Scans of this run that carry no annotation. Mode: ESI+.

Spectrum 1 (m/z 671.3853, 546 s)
(129.027;10) / (171.042;4) / (172.048;4) / (179.083;4) / (193.063;7) / (221.100;6) / (249.013;5) / (254.065;5) / (278.135;5) / (279.105;5) / (298.261;4) / (385.114;5) / (411.019;5) / (425.055;8) / (441.170;5) / (443.229;5) / (509.260;6) / (550.287;6) / (577.380;6) / (608.183;5) / (626.806;5) / (651.309;5) / (668.907;6) / (669.282;5) / (669.348;12) / (669.512;7) / (669.562;5) / (671.380;100)

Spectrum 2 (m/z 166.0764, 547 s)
(80.914;13) / (83.029;20) / (84.015;4) / (124.062;37) / (125.062;6) / (148.062;14) / (150.044;6) / (166.078;100)

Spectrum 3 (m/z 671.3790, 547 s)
(123.014;13) / (125.105;13) / (139.001;11) / (181.101;13) / (184.864;11) / (205.022;13) / (206.125;11) / (216.904;19) / (255.108;16) / (283.121;11) / (319.104;15) / (330.146;13) / (347.139;12) / (348.986;11) / (357.195;11) / (386.176;13) / (412.757;13) / (413.002;12) / (432.026;12) / (447.216;11) / (459.697;12) / (614.004;13) / (653.540;12) / (668.359;20) / (669.347;21) / (669.414;16) / (669.541;19) / (671.387;100)

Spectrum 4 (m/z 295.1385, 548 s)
(79.991;9) / (123.020;10) / (131.004;8) / (137.035;8) / (153.026;10) / (158.946;13) / (166.036;7) / (172.014;7) / (179.088;16) / (182.877;9) / (195.080;16) / (205.060;10) / (219.127;12) / (221.096;12) / (223.075;12) / (226.939;16) / (235.079;8) / (235.120;13) / (237.090;10) / (247.150;8) / (252.064;7) / (266.162;10) / (279.157;9) / (293.071;8) / (293.125;34) / (293.162;9) / (293.203;13) / (295.141;100)

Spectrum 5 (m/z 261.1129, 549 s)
(90.945;100) / (99.014;40) / (101.031;50) / (118.945;43) / (124.061;51) / (177.073;71) / (179.104;51) / (183.118;31) / (189.072;47) / (205.026;46) / (219.016;49) / (219.114;24) / (221.057;28) / (244.113;47)

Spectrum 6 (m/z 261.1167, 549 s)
(93.039;11) / (97.033;6) / (146.971;5) / (156.074;4) / (201.061;3) / (227.112;5) / (238.859;4) / (242.105;4) / (261.116;100)

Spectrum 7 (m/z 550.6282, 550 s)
(123.013;1) / (150.106;1) / (153.034;1) / (163.050;2) / (182.071;1) / (207.893;1) / (210.170;1) / (211.072;1) / (237.101;1) / (298.335;8) / (299.330;1) / (300.334;1) / (309.128;1) / (325.159;1) / (328.133;1) / (333.121;1) / (361.225;1) / (367.159;1) / (377.266;1) / (381.174;1) / (405.235;1) / (461.186;1) / (483.839;1) / (531.369;1) / (547.318;1) / (547.438;1) / (548.614;1) / (550.626;100)

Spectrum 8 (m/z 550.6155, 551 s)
(80.916;14) / (123.015;10) / (169.118;12) / (207.045;11) / (265.125;12) / (267.105;14) / (279.113;15) / (293.118;14) / (296.318;19) / (298.334;100) / (299.130;11) / (299.340;26) / (311.141;11) / (321.159;17) / (323.124;28) / (339.127;15) / (351.153;16) / (359.161;11) / (381.978;11) / (383.915;10) / (433.135;11) / (481.240;11) / (544.833;13) / (547.298;11) / (547.345;10) / (547.484;15) / (548.431;12) / (548.626;14)

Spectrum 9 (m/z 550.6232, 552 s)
(86.007;1) / (139.048;1) / (140.967;1) / (179.044;1) / (191.008;1) / (193.067;1) / (210.170;1) / (211.080;1) / (223.075;1) / (261.203;1) / (267.103;1) / (268.977;1) / (294.134;1) / (298.334;7) / (299.339;3) / (322.937;1) / (341.146;1) / (380.208;1) / (403.205;1) / (445.021;1) / (460.807;1) / (492.338;1) / (507.241;1) / (547.351;1) / (548.323;1) / (548.498;1) / (548.619;2) / (550.627;100)

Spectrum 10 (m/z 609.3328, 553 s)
(107.936;9) / (137.034;20) / (143.021;9) / (173.072;12) / (179.109;10) / (181.068;9) / (205.067;9) / (211.080;9) / (225.054;15) / (239.058;9) / (256.944;9) / (267.056;8) / (297.149;9) / (319.216;9) / (339.128;9) / (359.128;9) / (367.206;9) / (381.181;12) / (382.322;10) / (533.274;8) / (537.178;8) / (566.968;13) / (606.489;10) / (606.524;8) / (607.293;15) / (607.340;29) / (607.479;9) / (609.337;100)

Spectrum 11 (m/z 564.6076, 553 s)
(80.990;5) / (107.941;7) / (122.054;5) / (181.069;5) / (184.867;5) / (205.030;7) / (214.116;5) / (223.084;5) / (233.026;8) / (251.111;5) / (282.266;6) / (287.134;5) / (311.136;6) / (312.314;8) / (333.196;5) / (394.301;7) / (403.978;5) / (405.181;5) / (409.210;5) / (472.223;5) / (502.112;5) / (545.399;5) / (561.293;7) / (561.428;6) / (561.466;5) / (562.410;9) / (562.610;5) / (564.605;100)

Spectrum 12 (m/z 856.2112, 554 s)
(90.949;10) / (184.865;13) / (253.088;15) / (267.108;15) / (299.049;10) / (317.211;11) / (333.218;12) / (342.758;10) / (357.066;13) / (372.871;11) / (423.185;13) / (427.233;11) / (446.132;10) / (466.171;10) / (479.223;11) / (481.238;10) / (501.418;11) / (528.243;12) / (623.824;19) / (815.073;10) / (818.962;11) / (852.671;10) / (853.236;10) / (853.442;11) / (853.619;10) / (853.672;14) / (853.782;10) / (856.207;100)

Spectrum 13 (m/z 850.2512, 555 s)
(179.049;19) / (223.162;21) / (259.980;24) / (266.984;40) / (297.071;36) / (299.040;24) / (300.065;22) / (307.093;21) / (355.058;100) / (356.063;33) / (357.050;26) / (359.043;24) / (361.011;32) / (371.092;43) / (372.095;45) / (373.078;20) / (396.197;25) / (397.169;39) / (415.180;29) / (415.929;26) / (423.124;20) / (445.114;38) / (511.881;22) / (685.366;22) / (735.397;22) / (791.080;30) / (846.415;24) / (847.394;20)

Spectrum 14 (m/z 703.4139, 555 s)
(101.068;9) / (128.040;7) / (181.062;7) / (184.961;7) / (209.062;7) / (253.091;9) / (257.994;7) / (284.800;11) / (286.092;14) / (302.156;9) / (323.106;7) / (366.774;8) / (383.157;9) / (469.272;9) / (483.234;8) / (489.382;7) / (521.140;9) / (531.412;9) / (538.195;8) / (616.997;8) / (658.880;7) / (671.385;48) / (672.385;49) / (673.390;14) / (701.441;27) / (701.577;7) / (701.715;10) / (703.412;100)

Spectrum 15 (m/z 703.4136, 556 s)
(96.998;11) / (138.009;17) / (181.062;25) / (209.060;12) / (225.092;13) / (226.944;20) / (235.116;15) / (237.092;11) / (249.081;11) / (283.102;17) / (285.088;17) / (331.066;11) / (335.143;18) / (373.166;12) / (425.227;12) / (508.188;11) / (561.446;13) / (645.359;13) / (663.446;12) / (670.383;12) / (671.377;52) / (672.377;20) / (691.939;13) / (701.340;20) / (701.401;17) / (701.442;13) / (701.513;11) / (703.411;100)

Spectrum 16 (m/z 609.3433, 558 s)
(80.917;8) / (90.946;4) / (121.033;4) / (130.984;3) / (191.012;6) / (250.979;4) / (267.020;4) / (267.112;4) / (283.250;4) / (301.938;4) / (310.813;3) / (315.066;4) / (327.133;4) / (351.128;4) / (363.205;5) / (379.173;3) / (381.173;3) / (401.129;4) / (441.154;4) / (466.245;4) / (553.291;4) / (606.268;4) / (606.336;4) / (606.452;4) / (607.282;12) / (607.345;6) / (607.410;7) / (609.341;100)

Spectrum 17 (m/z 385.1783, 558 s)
(83.053;15) / (100.046;12) / (101.030;13) / (123.017;31) / (146.976;14) / (151.049;20) / (175.014;13) / (179.047;13) / (209.055;29) / (218.903;14) / (251.105;14) / (253.090;16) / (255.105;19) / (260.930;14) / (266.948;14) / (293.159;24) / (296.101;13) / (307.209;16) / (311.135;15) / (316.176;13) / (329.141;14) / (339.327;16) / (383.129;13) / (383.158;34) / (383.196;36) / (383.232;20) / (383.271;62) / (385.173;100)

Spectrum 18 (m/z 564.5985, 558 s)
(121.024;4) / (137.033;7) / (184.050;4) / (190.978;4) / (209.066;7) / (211.000;5) / (211.080;4) / (221.097;4) / (223.076;4) / (237.094;9) / (277.131;4) / (293.123;7) / (293.236;5) / (301.029;6) / (310.306;4) / (319.180;4) / (324.176;4) / (339.165;6) / (393.284;4) / (410.756;4) / (503.389;6) / (522.598;6) / (523.585;5) / (561.292;7) / (561.349;6) / (561.386;6) / (562.405;6) / (564.605;100)

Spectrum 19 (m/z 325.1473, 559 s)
(80.917;15) / (82.911;9) / (110.981;13) / (116.035;9) / (123.017;12) / (124.995;18) / (139.011;12) / (139.053;14) / (141.993;12) / (153.030;9) / (179.046;9) / (181.053;9) / (194.103;8) / (227.079;10) / (251.071;10) / (253.093;11) / (261.881;9) / (263.188;9) / (263.877;9) / (265.089;10) / (267.068;9) / (267.142;14) / (277.126;24) / (287.068;10) / (289.120;10) / (297.067;8) / (323.141;72) / (325.152;100)

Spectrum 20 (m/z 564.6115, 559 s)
(176.994;5) / (179.049;4) / (184.867;4) / (196.080;5) / (209.060;5) / (235.156;5) / (249.131;5) / (263.125;4) / (267.106;4) / (282.081;4) / (282.269;11) / (285.152;5) / (293.095;4) / (303.155;4) / (309.078;4) / (310.312;6) / (312.316;16) / (363.145;4) / (387.328;5) / (398.975;4) / (399.087;4) / (399.155;6) / (403.719;4) / (407.175;4) / (484.957;4) / (548.591;6) / (561.409;4) / (564.610;100)

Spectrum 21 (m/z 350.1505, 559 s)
(82.979;55) / (121.035;65) / (146.978;67) / (158.065;67) / (181.024;55) / (184.002;52) / (184.957;53) / (195.082;48) / (196.156;52) / (205.065;53) / (213.086;48) / (213.116;56) / (217.024;55) / (220.078;53) / (221.095;100) / (235.077;59) / (235.107;64) / (237.096;56) / (241.107;73) / (244.820;52) / (261.132;53) / (291.116;48) / (291.177;56) / (292.118;52) / (293.124;73) / (303.140;53) / (303.210;50) / (348.275;70)

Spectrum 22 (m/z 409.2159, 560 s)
(80.915;15) / (81.002;12) / (107.990;12) / (123.017;35) / (158.063;12) / (159.983;16) / (163.054;13) / (175.050;12) / (176.011;18) / (199.123;12) / (203.012;12) / (207.078;12) / (209.057;20) / (211.074;14) / (247.073;13) / (283.102;12) / (287.145;14) / (321.155;22) / (325.148;18) / (337.189;16) / (339.200;14) / (347.178;13) / (349.187;28) / (351.166;15) / (377.211;13) / (407.151;24) / (407.202;50) / (409.212;100)

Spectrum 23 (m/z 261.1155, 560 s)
(79.021;3) / (79.994;4) / (123.912;3) / (138.041;5) / (174.044;4) / (186.992;2) / (204.990;3) / (205.024;3) / (206.094;5) / (217.143;3) / (218.107;3) / (226.051;7) / (261.117;100)

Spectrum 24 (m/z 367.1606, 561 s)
(80.916;60) / (123.017;28) / (137.027;16) / (140.881;15) / (155.008;15) / (167.047;16) / (169.025;18) / (178.045;17) / (181.075;18) / (192.125;17) / (193.061;34) / (221.098;28) / (223.080;15) / (229.949;18) / (237.095;48) / (251.183;15) / (253.096;17) / (267.907;15) / (277.167;27) / (278.141;15) / (293.129;36) / (307.141;33) / (325.150;30) / (365.109;22) / (365.153;47) / (365.185;100) / (365.217;43) / (365.255;37)

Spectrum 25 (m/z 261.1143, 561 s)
(90.943;6) / (105.041;6) / (166.125;9) / (179.070;4) / (199.020;7) / (201.070;7) / (202.957;8) / (203.086;6) / (205.027;8) / (215.049;6) / (216.100;6) / (227.010;7) / (230.860;6) / (231.859;6) / (237.210;6) / (261.117;100)

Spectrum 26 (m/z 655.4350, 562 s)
(99.091;12) / (124.060;20) / (157.071;13) / (205.027;12) / (250.997;12) / (251.109;13) / (277.096;14) / (311.127;14) / (316.839;14) / (319.145;14) / (323.150;22) / (325.160;13) / (337.153;17) / (346.304;12) / (353.105;16) / (367.171;13) / (385.180;15) / (391.225;12) / (435.253;13) / (442.873;17) / (445.266;32) / (455.193;23) / (461.296;13) / (619.292;13) / (653.352;48) / (653.456;14) / (653.578;16) / (655.435;100)

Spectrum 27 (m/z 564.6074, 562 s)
(81.038;3) / (96.989;3) / (109.074;3) / (123.015;8) / (177.068;4) / (179.080;4) / (193.069;3) / (195.078;5) / (212.086;4) / (237.127;5) / (238.087;3) / (251.125;3) / (258.951;5) / (283.302;4) / (307.136;5) / (309.312;3) / (310.300;6) / (312.314;14) / (313.037;3) / (315.186;3) / (331.169;4) / (382.215;4) / (471.311;4) / (497.231;5) / (531.015;3) / (561.420;3) / (562.545;3) / (564.608;100)

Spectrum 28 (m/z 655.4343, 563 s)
(123.015;20) / (137.033;9) / (184.870;8) / (191.009;7) / (191.048;9) / (196.846;6) / (197.093;7) / (209.060;10) / (210.066;7) / (226.937;10) / (226.979;7) / (274.269;6) / (286.996;9) / (307.101;6) / (313.164;9) / (323.111;6) / (324.077;8) / (325.084;7) / (365.205;6) / (445.265;24) / (446.267;13) / (460.290;26) / (461.294;6) / (519.315;6) / (653.315;8) / (653.349;7) / (653.502;13) / (655.435;100)

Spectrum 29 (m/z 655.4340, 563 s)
(113.044;5) / (144.986;6) / (149.966;7) / (164.023;7) / (184.033;5) / (184.148;9) / (191.006;5) / (247.113;7) / (267.116;7) / (281.118;7) / (284.795;5) / (297.122;6) / (300.794;5) / (311.122;6) / (335.101;5) / (363.216;6) / (429.211;5) / (444.287;8) / (445.266;41) / (446.263;9) / (460.145;6) / (460.291;50) / (461.288;7) / (467.182;5) / (574.966;6) / (653.317;11) / (653.504;6) / (655.433;100)

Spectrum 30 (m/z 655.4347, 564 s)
(159.050;2) / (165.037;2) / (223.074;5) / (228.129;2) / (237.097;2) / (243.108;2) / (253.091;2) / (255.125;2) / (269.090;2) / (272.103;2) / (313.147;3) / (329.148;2) / (332.993;2) / (395.174;2) / (399.201;2) / (418.248;3) / (445.268;23) / (446.269;5) / (449.209;2) / (460.288;34) / (461.293;11) / (462.298;3) / (548.363;2) / (601.513;2) / (653.323;4) / (653.359;6) / (653.478;3) / (655.434;100)

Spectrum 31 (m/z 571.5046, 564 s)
(123.014;13) / (159.019;8) / (166.034;7) / (167.084;9) / (168.020;6) / (183.078;7) / (191.008;11) / (193.065;7) / (197.057;8) / (217.924;7) / (239.062;9) / (251.106;9) / (271.140;6) / (286.938;6) / (298.239;7) / (349.099;7) / (405.023;9) / (405.759;7) / (413.236;7) / (417.358;6) / (423.232;11) / (439.189;9) / (529.130;7) / (568.330;7) / (568.555;10) / (569.307;10) / (569.488;12) / (571.506;100)

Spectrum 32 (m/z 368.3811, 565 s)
(80.916;17) / (94.981;5) / (98.065;6) / (102.982;5) / (123.014;8) / (124.059;5) / (129.028;5) / (135.054;5) / (135.095;6) / (137.034;11) / (137.072;8) / (166.023;5) / (197.059;9) / (209.060;10) / (221.095;7) / (239.075;8) / (239.134;6) / (251.107;9) / (255.099;5) / (265.138;6) / (279.176;6) / (293.237;6) / (295.141;8) / (324.347;5) / (366.129;11) / (366.190;8) / (366.370;15) / (368.381;100)

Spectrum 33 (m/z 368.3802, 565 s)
(80.918;14) / (86.029;11) / (87.939;9) / (109.073;8) / (112.045;8) / (115.051;7) / (123.015;17) / (137.039;8) / (154.037;7) / (165.027;13) / (176.081;10) / (177.075;11) / (179.086;7) / (183.048;14) / (193.063;9) / (195.050;21) / (198.946;9) / (208.991;7) / (221.041;8) / (237.094;19) / (247.082;11) / (252.079;8) / (307.178;14) / (310.175;9) / (344.790;8) / (366.186;21) / (366.363;16) / (368.380;100)

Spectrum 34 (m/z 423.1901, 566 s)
(90.948;34) / (118.947;15) / (148.961;15) / (177.069;24) / (181.020;17) / (181.070;14) / (191.046;34) / (207.122;17) / (219.076;15) / (237.098;22) / (244.920;15) / (251.106;19) / (269.059;16) / (286.997;14) / (336.182;17) / (349.151;19) / (351.170;15) / (363.095;19) / (363.168;19) / (363.212;16) / (365.148;30) / (365.175;19) / (365.221;15) / (366.212;14) / (375.187;16) / (421.207;50) / (421.321;19) / (423.191;100)

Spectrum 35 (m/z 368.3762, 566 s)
(81.039;9) / (82.912;9) / (95.057;10) / (123.014;23) / (137.072;9) / (163.048;8) / (177.066;22) / (179.084;20) / (181.066;8) / (187.160;10) / (193.070;9) / (196.077;8) / (197.058;17) / (223.082;17) / (235.078;9) / (237.090;20) / (253.096;8) / (295.158;9) / (309.111;9) / (310.156;9) / (310.235;10) / (311.136;16) / (311.181;9) / (321.117;11) / (321.150;9) / (333.070;11) / (366.142;11) / (368.381;100)

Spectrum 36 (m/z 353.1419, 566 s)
(123.018;21) / (123.054;19) / (125.016;15) / (132.957;16) / (147.022;15) / (150.091;18) / (165.044;16) / (167.045;17) / (179.082;32) / (181.066;17) / (193.066;24) / (207.044;16) / (221.092;16) / (223.079;60) / (235.115;16) / (238.106;19) / (239.019;17) / (245.098;19) / (255.091;18) / (267.098;18) / (283.115;17) / (293.121;29) / (295.098;31) / (295.144;30) / (307.143;29) / (351.136;40) / (351.168;100) / (351.237;24)

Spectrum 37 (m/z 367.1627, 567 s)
(80.917;9) / (82.914;7) / (95.015;8) / (100.048;7) / (123.016;23) / (137.031;14) / (153.027;9) / (177.067;7) / (179.049;10) / (179.084;14) / (193.063;9) / (197.061;9) / (198.974;7) / (225.162;7) / (234.101;7) / (235.125;8) / (237.096;26) / (238.097;11) / (265.129;15) / (293.117;13) / (295.141;8) / (305.130;14) / (306.144;7) / (307.143;9) / (331.179;7) / (365.141;45) / (365.184;49) / (367.166;100)

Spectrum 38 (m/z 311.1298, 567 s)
(80.916;73) / (82.912;28) / (85.070;30) / (86.087;32) / (102.023;26) / (122.080;24) / (123.015;56) / (123.054;27) / (124.993;27) / (132.998;36) / (137.034;59) / (137.073;25) / (165.033;28) / (181.061;95) / (181.172;32) / (195.088;31) / (198.201;30) / (212.183;24) / (226.928;27) / (236.122;24) / (237.092;100) / (244.968;31) / (251.080;24) / (253.126;42) / (275.262;76) / (309.121;86) / (309.154;76) / (309.194;25)

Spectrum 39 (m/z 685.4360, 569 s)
(101.041;8) / (111.985;8) / (122.010;9) / (144.997;15) / (165.030;14) / (197.064;18) / (209.061;9) / (211.077;17) / (216.905;12) / (229.064;9) / (237.092;11) / (253.090;9) / (267.102;18) / (332.142;8) / (352.903;9) / (406.300;13) / (410.258;9) / (424.186;9) / (460.364;8) / (469.232;9) / (497.210;9) / (499.142;9) / (529.466;9) / (647.412;9) / (683.346;20) / (683.531;15) / (683.896;10) / (685.437;100)

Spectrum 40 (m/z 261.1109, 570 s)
(90.947;84) / (105.042;90) / (117.026;100) / (121.040;90) / (174.043;67) / (175.010;73) / (203.032;59) / (205.030;100)

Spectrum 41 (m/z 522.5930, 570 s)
(90.946;7) / (123.017;13) / (124.059;7) / (165.028;7) / (167.057;8) / (189.066;7) / (193.063;11) / (197.062;9) / (209.057;11) / (228.909;7) / (238.205;9) / (239.076;12) / (253.085;14) / (261.087;7) / (261.165;7) / (277.090;8) / (293.123;7) / (459.246;8) / (461.244;9) / (467.263;7) / (481.242;7) / (489.206;7) / (505.344;7) / (519.218;9) / (519.329;9) / (519.394;11) / (520.349;8) / (522.594;100)

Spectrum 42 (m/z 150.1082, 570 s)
(80.914;5) / (82.916;5) / (121.062;6) / (122.072;11) / (150.105;100)

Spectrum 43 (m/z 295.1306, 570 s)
(85.068;30) / (90.948;95) / (119.058;24) / (121.036;28) / (123.015;39) / (137.072;61) / (149.045;24) / (154.041;28) / (155.051;29) / (158.940;78) / (163.046;23) / (177.067;28) / (177.117;34) / (194.077;21) / (195.074;21) / (203.165;26) / (226.935;34) / (235.044;25) / (235.113;50) / (237.096;68) / (239.073;22) / (249.131;22) / (254.267;25) / (255.275;26) / (273.701;26) / (275.140;21) / (293.080;23) / (293.129;100)

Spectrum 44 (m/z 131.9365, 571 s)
(121.914;3) / (121.940;100) / (123.937;4) / (131.936;43)

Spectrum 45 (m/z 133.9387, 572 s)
(105.926;12) / (121.943;4) / (122.935;4) / (123.939;100) / (131.939;5) / (133.935;59)

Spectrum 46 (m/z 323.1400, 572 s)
(88.964;8) / (97.034;7) / (123.014;16) / (123.051;9) / (128.916;10) / (137.071;10) / (179.033;7) / (191.087;7) / (193.072;7) / (204.053;10) / (207.081;11) / (209.064;18) / (221.099;13) / (223.078;12) / (235.118;9) / (236.124;8) / (251.077;15) / (252.114;7) / (255.043;7) / (261.097;11) / (263.148;11) / (265.134;9) / (304.139;7) / (321.120;18) / (321.185;17) / (321.223;7) / (321.303;18) / (323.136;100)

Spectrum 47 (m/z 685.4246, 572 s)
(123.016;19) / (124.060;15) / (175.014;12) / (179.047;15) / (199.029;16) / (209.067;16) / (216.130;14) / (216.903;13) / (223.112;12) / (234.945;12) / (239.077;18) / (240.123;12) / (253.126;12) / (256.964;13) / (293.126;28) / (324.961;12) / (329.150;15) / (364.131;13) / (369.173;15) / (381.185;16) / (383.188;20) / (407.291;18) / (409.003;14) / (427.258;17) / (631.333;13) / (682.342;18) / (683.549;26) / (685.435;100)

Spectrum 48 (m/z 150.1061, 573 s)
(82.914;5) / (107.044;5) / (122.072;7) / (136.084;6) / (150.104;100)

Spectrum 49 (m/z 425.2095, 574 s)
(80.918;60) / (90.946;69) / (95.017;56) / (97.038;22) / (121.035;30) / (136.057;22) / (142.913;24) / (142.978;26) / (163.054;68) / (191.054;23) / (196.846;23) / (197.058;41) / (214.131;26) / (235.113;39) / (237.088;31) / (248.052;23) / (287.093;26) / (295.138;53) / (299.106;35) / (334.115;24) / (337.154;29) / (351.170;40) / (352.192;23) / (363.174;37) / (368.212;23) / (423.155;23) / (423.203;84) / (423.222;100)

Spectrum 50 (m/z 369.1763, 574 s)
(79.990;6) / (81.000;12) / (82.916;10) / (121.036;8) / (123.018;7) / (137.033;12) / (147.057;8) / (164.060;8) / (177.065;12) / (184.924;6) / (189.073;6) / (195.080;19) / (211.078;7) / (221.106;7) / (237.057;9) / (237.100;14) / (243.925;7) / (247.118;6) / (254.983;8) / (255.111;11) / (295.044;8) / (296.999;6) / (299.172;7) / (301.121;6) / (305.161;7) / (367.165;42) / (367.196;30) / (369.179;100)

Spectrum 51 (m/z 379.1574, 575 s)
(123.018;15) / (140.084;19) / (146.980;16) / (168.886;25) / (175.020;18) / (181.025;16) / (181.112;23) / (209.065;15) / (219.084;19) / (221.099;24) / (233.024;17) / (237.099;29) / (263.146;20) / (291.145;17) / (299.134;17) / (308.137;15) / (310.904;16) / (314.144;16) / (320.119;19) / (320.182;20) / (320.962;16) / (321.153;50) / (322.151;17) / (327.150;18) / (342.083;17) / (377.185;84) / (377.255;44) / (379.162;100)

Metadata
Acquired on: maXis
This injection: run type: blank
Dataset: 20200205 FecalKit LCMS Evaluation
